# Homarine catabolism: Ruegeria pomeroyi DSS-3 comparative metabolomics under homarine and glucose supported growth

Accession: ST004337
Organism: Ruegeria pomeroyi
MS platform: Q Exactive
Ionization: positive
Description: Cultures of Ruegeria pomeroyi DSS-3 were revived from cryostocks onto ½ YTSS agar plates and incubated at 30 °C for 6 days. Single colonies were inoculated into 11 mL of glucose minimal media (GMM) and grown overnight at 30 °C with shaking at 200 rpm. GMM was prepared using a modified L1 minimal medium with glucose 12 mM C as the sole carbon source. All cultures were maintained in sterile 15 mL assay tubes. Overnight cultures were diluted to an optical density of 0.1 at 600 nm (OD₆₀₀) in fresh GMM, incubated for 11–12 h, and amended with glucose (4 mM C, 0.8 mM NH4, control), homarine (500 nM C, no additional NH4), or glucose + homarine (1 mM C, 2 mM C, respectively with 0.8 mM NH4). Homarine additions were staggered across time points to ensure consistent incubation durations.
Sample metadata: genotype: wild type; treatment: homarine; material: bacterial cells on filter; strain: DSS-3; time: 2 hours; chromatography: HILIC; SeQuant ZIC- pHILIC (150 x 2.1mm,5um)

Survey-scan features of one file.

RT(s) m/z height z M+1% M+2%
1154 303.958 1.6e4 - - -
1155 352.260 2.8e4 - - -
1158 95.050 5.4e4 - - -
1161 240.143 1.9e4 - - -
1163 363.925 1.7e4 - - -
1164 391.961 2.6e4 - - -
1164 108.058 1.6e4 - - -
1166 328.978 1.6e4 - - -
1167 148.112 1.6e4 - - -
1168 95.050 4.9e4 - - -
1169 396.916 2.2e4 - - -
1169 322.910 1.7e4 - - -
1170 140.997 1.6e4 - - -
1175 95.050 6.2e4 - - -
1176 147.113 2.2e4 - - -
1177 100.076 1.0e5 - - -
1181 120.091 1.9e4 - - -
1181 82.538 1.6e4 - - -
1182 94.046 1.8e5 - - -
1186 75.056 1.3e5 - - -
1189 95.050 5.6e4 - - -
1190 286.249 2.9e4 - - -
1194 167.047 3.2e4 - - -
1194 128.071 1.6e4 - - -
1201 95.050 6.8e4 - - -
1204 87.092 3.4e4 - - -
1207 100.113 6.0e4 - - -
1207 283.954 1.7e4 - - -
1207 122.060 1.6e4 - - -
1207 72.082 1.4e5 - - -
1207 98.072 9.0e4 - - -
1207 112.062 8.9e4 - - -
1207 70.066 7.6e4 - - -
1207 212.074 5.7e4 - - -
1207 96.056 4.7e4 - - -
1207 69.045 4.2e4 - - -
1207 120.056 3.5e4 - - -
1207 107.061 2.2e4 - - -
1207 97.051 1.7e4 - - -
1207 317.078 1.6e4 - - -
1207 138.028 1.6e4 - - -
1207 159.022 1.6e4 - - -
1208 100.076 1.4e5 1 6 7
1208 97.040 5.4e4 - - -
1208 105.043 3.7e4 - - -
1208 318.112 3.1e4 - - -
1208 110.060 2.3e4 - - -
1208 86.097 2.2e4 - - -
1209 112.112 5.0e4 - - -
1209 131.118 2.0e4 - - -
1209 119.083 1.7e4 - - -
1209 148.112 1.7e4 - - -
1212 112.062 5.6e4 - - -
1212 113.071 5.3e4 - - -
1212 252.046 1.7e4 - - -
1214 272.143 5.2e4 - - -
1214 126.103 1.7e4 - - -
1214 114.055 1.6e4 - - -
1215 95.050 7.8e4 - - -
1215 164.136 2.1e4 - - -
1215 137.071 1.7e4 - - -
1215 268.893 1.6e4 - - -
1216 322.910 2.0e4 - - -
1220 228.232 1.7e4 - - -
1220 165.133 1.6e4 - - -
1221 259.148 1.7e4 - - -
1221 277.098 1.6e4 - - -
1222 95.050 7.1e4 - - -
1222 144.138 1.9e4 - - -
1223 60.067 4.7e4 - - -
1223 153.077 1.8e4 - - -
1223 138.105 2.3e4 - - -
1223 170.027 1.6e4 - - -
1224 202.918 2.1e4 - - -
1224 229.073 1.7e4 - - -
1227 138.105 2.1e4 - - -
1228 95.050 8.1e4 - - -
1228 102.022 1.7e4 - - -
1228 165.031 1.6e4 - - -
1230 289.958 1.7e4 - - -
1231 221.071 1.7e4 - - -
1232 187.132 2.4e4 - - -
1233 207.109 7.4e4 - - -
1233 128.107 1.9e4 - - -
1233 199.181 1.9e4 - - -
1233 83.015 1.6e4 - - -
1234 248.123 4.3e4 - - -
1234 247.089 3.0e4 - - -
1234 229.117 2.4e4 - - -
1234 229.091 2.0e4 - - -
1234 137.050 1.8e4 - - -
1235 184.130 6.2e4 - - -
1235 252.046 1.6e4 - - -
1236 167.104 3.4e4 - - -
1236 274.274 1.6e4 - - -
1237 75.056 1.5e5 - - -
1239 138.105 3.4e4 - - -
1239 122.085 2.3e4 - - -
1239 492.324 1.7e4 - - -
1239 130.933 1.7e4 - - -
1239 441.902 1.8e4 - - -
1239 226.755 1.7e4 - - -
1242 264.101 2.1e4 - - -
1242 67.042 1.8e4 - - -
1244 130.967 2.0e4 - - -
1245 95.050 6.8e4 - - -
1246 139.075 1.8e4 - - -
1248 61.049 1.2e5 - - -
1248 85.040 1.7e4 - - -
1252 92.037 1.4e5 - - -
1253 95.050 8.4e4 - - -
1253 140.017 1.7e4 - - -
1255 228.232 1.7e4 - - -
1255 186.185 1.6e4 - - -
1255 128.071 1.6e4 - - -
1256 150.103 1.6e4 - - -
1259 119.084 1.6e4 - - -
1262 195.065 1.8e4 - - -
1262 222.024 1.6e4 - - -
1263 92.037 1.7e5 - - -
1264 177.055 1.2e5 - - -
1266 202.918 2.6e4 - - -
1267 216.096 2.2e4 - - -
1270 75.056 1.3e5 - - -
1275 169.122 1.6e4 - - -
1276 218.896 2.4e4 - - -
1277 64.017 1.5e5 - - -
1278 137.050 1.6e4 - - -
1279 96.056 2.9e4 - - -
1280 120.056 2.4e4 - - -
1280 178.058 2.0e4 - - -
1280 277.098 1.6e4 - - -
1280 229.144 1.6e4 - - -
1281 112.062 4.8e4 - - -
1285 132.102 2.0e4 - - -
1285 259.916 1.8e4 - - -
1285 155.107 1.6e4 - - -
1285 226.967 1.6e4 - - -
1286 94.547 1.9e4 - - -
1286 259.148 1.6e4 - - -
1287 185.941 1.9e4 - - -
1287 256.227 1.7e4 - - -
1287 441.902 1.7e4 - - -
1290 222.966 3.1e4 - - -
1292 95.050 8.6e4 - - -
1299 240.142 1.7e4 - - -
1301 85.077 8.3e4 - - -
1301 103.087 6.6e4 - - -
1301 119.083 2.5e4 - - -
1302 93.045 1.8e4 - - -
1302 170.027 1.6e4 - - -
1304 199.169 2.1e4 - - -
1305 82.538 1.6e4 - - -
1307 95.050 7.0e4 - - -
1311 164.136 1.6e4 - - -
1312 90.056 1.7e4 - - -
1312 183.102 1.6e4 - - -
1313 87.092 1.6e4 - - -
1316 217.950 1.8e4 - - -
1319 132.102 1.6e4 - - -
1320 138.028 1.9e4 - - -
1321 195.065 1.8e4 - - -
1322 75.056 1.6e5 - - -
1322 203.956 7.3e4 - - -
1323 181.122 1.7e4 - - -
1323 185.154 1.6e4 - - -
1324 88.076 1.2e5 - - -
1325 268.893 1.9e4 - - -
1329 60.067 4.6e4 - - -
1329 305.936 1.6e4 - - -
1332 317.078 1.7e4 - - -
1336 226.937 3.0e4 - - -
1336 215.088 1.6e4 - - -
1337 99.092 1.6e4 - - -
1338 187.945 2.2e4 - - -
1338 126.092 1.6e4 - - -
1339 362.928 1.6e4 - - -
1341 224.100 1.8e4 - - -
1341 105.043 3.8e4 - - -
1341 128.082 1.6e4 - - -
1344 202.922 5.9e4 - - -
1344 154.086 1.6e4 - - -
1345 121.973 2.5e4 - - -
1346 164.136 1.6e4 - - -
1347 178.058 1.9e4 - - -
1348 178.903 2.1e4 - - -
1348 139.075 1.8e4 - - -
1351 223.097 1.1e5 - - -
1354 168.946 1.7e4 - - -
1365 375.938 1.7e4 - - -
1366 144.043 1.6e4 - - -
1367 75.056 1.5e5 - - -
1369 240.143 1.7e4 - - -
1371 165.064 2.5e4 - - -
1374 297.960 2.4e4 - - -
1374 141.014 1.7e4 - - -
1375 256.984 1.7e4 - - -
1376 274.994 1.7e4 - - -
1377 317.078 1.6e4 - - -
1378 165.031 2.2e4 - - -
1380 219.989 6.3e4 - - -
1380 195.123 1.6e4 - - -
1381 123.007 4.1e4 - - -
1382 190.957 1.7e4 - - -
1382 229.072 1.7e4 - - -
1385 233.981 2.6e4 - - -
1385 236.898 2.0e4 - - -
1385 220.990 1.7e4 - - -
1385 305.936 1.6e4 - - -
1385 254.966 1.6e4 - - -
1386 226.022 2.2e4 - - -
1386 289.958 2.0e4 - - -
1386 156.983 1.9e4 - - -
1386 153.958 1.6e4 - - -
1387 217.008 1.6e4 - - -
1388 92.037 6.9e4 - - -
1388 253.965 6.6e4 - - -
1388 269.011 4.4e4 - - -
1388 222.953 2.6e4 - - -
1388 122.060 1.6e4 - - -
1389 182.031 6.0e4 - - -
1389 216.095 2.8e4 - - -
1389 217.950 2.3e4 - - -
1389 221.987 2.0e4 - - -
1389 255.962 1.9e4 - - -
1389 245.969 1.7e4 - - -
1389 218.955 1.6e4 - - -
1389 167.068 4.4e4 - - -
1389 245.132 2.3e4 - - -
1389 170.926 1.8e4 - - -
1389 149.082 1.7e4 - - -
1390 419.915 1.7e4 - - -
1391 195.975 1.4e5 1 13 -
1391 237.987 7.0e4 - - -
1391 198.009 4.7e4 - - -
1391 223.987 4.2e4 - - -
1391 232.984 2.8e4 - - -
1391 406.917 2.1e4 - - -
1391 256.976 2.0e4 - - -
1392 239.021 5.3e4 - - -
1392 239.985 2.9e4 - - -
1392 164.034 1.9e4 - - -
1393 154.948 4.9e4 - - -
1393 240.022 1.8e4 - - -
1393 198.149 1.6e4 - - -
1394 247.961 3.9e4 - - -
1394 434.930 2.0e4 - - -
1395 236.953 2.8e4 - - -
1396 225.021 6.7e4 - - -
1396 261.946 5.4e4 - - -
1396 222.024 2.0e4 - - -
1396 245.020 1.8e4 - - -
1397 237.001 5.9e4 - - -
1397 218.984 3.5e4 - - -
1397 167.047 3.2e4 - - -
1397 120.056 1.9e4 - - -
1397 144.043 1.8e4 - - -
1398 231.983 7.3e4 - - -
1398 221.023 6.6e4 - - -
1398 183.029 6.6e4 - - -
1398 203.007 6.5e4 - - -
1398 199.006 5.6e4 - - -
1398 241.019 2.3e4 - - -
1398 234.134 2.0e4 - - -
1398 234.077 1.9e4 - - -
1398 179.093 1.8e4 - - -
1398 187.945 1.7e4 - - -
1399 163.033 1.2e5 - - -
1399 167.013 1.1e5 - - -
1399 267.977 3.4e4 - - -
1399 238.988 2.8e4 - - -
1399 223.021 2.6e4 - - -
1399 260.010 1.8e4 - - -
1399 202.086 1.7e4 - - -
1399 179.054 1.7e4 - - -
1400 192.062 5.5e4 - - -
1400 304.937 4.3e4 - - -
1400 199.996 2.6e4 - - -
1401 346.950 2.1e4 - - -
1401 345.916 1.7e4 - - -
1402 143.011 6.0e4 - - -
1402 221.017 4.4e4 - - -
1402 92.037 3.8e4 - - -
1402 94.547 2.6e4 - - -
1402 146.081 1.7e4 - - -
1402 328.978 4.1e4 - - -
1402 259.963 2.1e4 - - -
1402 138.028 2.0e4 - - -
1402 152.128 1.7e4 - - -
1403 182.024 9.2e4 - - -
1403 274.994 2.2e4 - - -
1403 230.085 1.6e4 - - -
1403 166.050 1.6e4 - - -
1405 284.988 4.9e4 - - -
1405 201.039 4.0e4 - - -
1405 219.983 2.4e4 - - -
1405 236.897 2.1e4 - - -
1405 216.012 1.8e4 - - -
1406 212.986 5.6e4 - - -
1406 201.973 2.4e4 - - -
1406 280.984 2.0e4 - - -
1407 227.018 2.2e4 - - -
1407 141.077 1.7e4 - - -
1407 61.051 1.6e4 - - -
1408 390.940 2.1e4 - - -
1408 276.975 1.6e4 - - -
1409 197.017 6.4e4 - - -
1409 207.073 2.5e4 - - -
1409 325.961 2.4e4 - - -
1409 201.030 2.1e4 - - -
1409 362.928 1.7e4 - - -
1410 166.071 4.8e4 - - -
1410 254.966 1.7e4 - - -
1411 143.055 1.6e4 - - -
1412 199.950 3.0e4 - - -
1412 137.981 2.7e4 - - -
1412 260.998 2.5e4 - - -
1412 127.050 2.1e4 - - -
1412 228.233 1.7e4 - - -
1412 300.976 1.6e4 - - -
1413 91.051 9.1e4 - - -
1413 314.998 2.5e4 - - -
1413 115.076 1.9e4 - - -
1413 199.181 1.7e4 - - -
1413 126.092 1.7e4 - - -
1414 186.961 1.9e4 - - -
1415 92.037 2.6e4 - - -
1415 185.941 1.9e4 - - -
1415 453.903 1.8e4 - - -
1416 160.023 1.7e4 - - -
1417 181.939 4.8e4 - - -
1417 437.925 2.5e4 - - -
1417 240.143 1.8e4 - - -
1418 168.044 3.7e4 - - -
1418 127.075 2.5e4 - - -
1418 160.062 2.1e4 - - -
1418 173.081 1.6e4 - - -
1418 158.118 3.0e4 - - -
1418 60.082 1.6e4 - - -
1419 135.067 2.2e4 - - -
1419 252.046 1.9e4 - - -
1419 132.066 1.8e4 - - -
1419 170.926 1.6e4 - - -
1420 403.938 2.4e4 - - -
1420 210.073 2.0e4 - - -
1420 143.997 1.8e4 - - -
1420 274.986 1.7e4 - - -
1420 183.074 1.7e4 - - -
1421 116.002 1.9e5 - - -
1421 196.017 3.6e4 - - -
1421 99.075 1.7e4 - - -
1422 111.081 3.0e4 - - -
1422 221.071 2.6e4 - - -
1422 127.050 2.0e4 - - -
1423 139.087 2.2e4 - - -
1423 165.077 1.9e4 - - -
1424 137.082 5.9e4 - - -
1424 216.095 3.9e4 - - -
1424 157.122 2.1e4 - - -
1424 198.185 2.1e4 - - -
1424 128.107 1.8e4 - - -
1424 144.066 1.7e4 - - -
1424 187.057 1.6e4 - - -
1425 216.011 1.8e4 - - -
1425 149.060 1.7e4 - - -
1426 108.058 2.5e4 - - -
1426 233.968 2.3e4 - - -
1426 155.994 1.7e4 - - -
1426 277.098 1.6e4 - - -
1426 139.050 1.6e4 - - -
1427 86.061 1.3e5 - - -
1427 179.035 1.8e4 - - -
1427 88.040 1.7e4 - - -
1428 60.067 2.8e4 - - -
1428 173.001 2.5e4 - - -
1428 136.946 1.9e4 - - -
1428 274.986 1.6e4 - - -
1428 186.112 1.6e4 - - -
1429 154.990 1.4e5 - - -
1429 127.050 2.9e4 - - -
1429 302.998 1.9e4 - - -
1429 230.085 1.7e4 - - -
1431 127.075 2.3e4 - - -
1431 146.081 2.0e4 - - -
1431 210.073 1.7e4 - - -
1432 197.972 2.7e4 - - -
1432 143.107 2.5e4 - - -
1432 152.128 2.3e4 - - -
1433 239.028 1.9e4 - - -
1433 123.092 1.6e4 - - -
1434 127.049 2.4e4 - - -
1434 176.140 1.7e4 - - -
1434 220.920 6.3e4 - - -
1434 199.169 3.5e4 - - -
1434 325.961 2.4e4 - - -
1434 61.051 2.2e4 - - -
1434 406.917 1.9e4 - - -
1435 199.042 1.3e5 - - -
1435 392.288 2.8e4 - - -
1435 164.107 1.8e4 - - -
